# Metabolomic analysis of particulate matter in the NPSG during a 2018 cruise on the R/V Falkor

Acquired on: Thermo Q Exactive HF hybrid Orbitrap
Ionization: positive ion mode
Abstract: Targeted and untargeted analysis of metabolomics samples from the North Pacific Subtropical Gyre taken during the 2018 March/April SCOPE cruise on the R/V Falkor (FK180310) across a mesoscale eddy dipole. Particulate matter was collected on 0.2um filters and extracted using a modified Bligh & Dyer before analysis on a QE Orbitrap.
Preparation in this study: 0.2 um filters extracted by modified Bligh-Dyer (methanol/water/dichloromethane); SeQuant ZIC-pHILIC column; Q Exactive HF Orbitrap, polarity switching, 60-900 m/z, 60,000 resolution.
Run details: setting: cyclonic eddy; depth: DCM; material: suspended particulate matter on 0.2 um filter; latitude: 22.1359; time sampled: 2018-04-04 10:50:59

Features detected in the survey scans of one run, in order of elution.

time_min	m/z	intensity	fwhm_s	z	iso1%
9.69	234.097	5.8e4	14	-	-
9.69	102.128	5.3e4	44	-	-
9.69	217.895	3.5e4	4	-	-
9.71	240.023	1.9e5	17	-	-
9.71	214.975	1.1e5	6	-	-
9.71	139.973	9.6e4	11	-	-
9.71	180.999	5.1e4	21	-	-
9.71	197.097	4.7e4	9	-	-
9.71	132.066	4.6e4	24	-	-
9.71	242.987	4.5e4	6	-	-
9.71	217.008	4.5e4	6	-	-
9.71	138.055	3.2e4	7	-	-
9.72	190.108	2.2e5	30	-	-
9.72	210.113	5.3e4	227	-	-
9.72	136.076	3.5e4	20	-	-
9.74	94.547	2.5e5	33	-	-
9.74	98.995	3.6e4	13	-	-
9.75	83.015	2.0e5	201	-	-
9.75	250.129	1.0e5	65	-	-
9.75	227.018	1.0e5	129	-	-
9.75	160.097	6.6e4	201	-	-
9.75	160.013	5.4e4	194	-	-
9.75	75.100	5.2e4	32	-	-
9.75	194.056	4.7e4	13	-	-
9.75	127.098	3.6e4	13	-	-
9.77	156.077	1.2e5	19	-	-
9.77	271.008	4.6e4	17	-	-
9.77	127.112	3.9e4	10	-	-
9.78	110.072	1.4e5	209	-	-
9.78	95.049	6.9e4	6	-	-
9.78	240.998	4.2e4	8	-	-
9.80	84.012	2.6e5	202	-	-
9.80	126.022	2.2e5	19	-	-
9.80	158.015	1.7e5	197	-	-
9.80	241.019	9.7e4	143	-	-
9.80	142.002	6.1e4	60	-	-
9.80	175.112	3.7e4	14	-	-
9.80	173.993	3.7e4	14	-	-
9.80	227.317	3.4e4	7	-	-
9.81	140.004	2.1e5	197	-	-
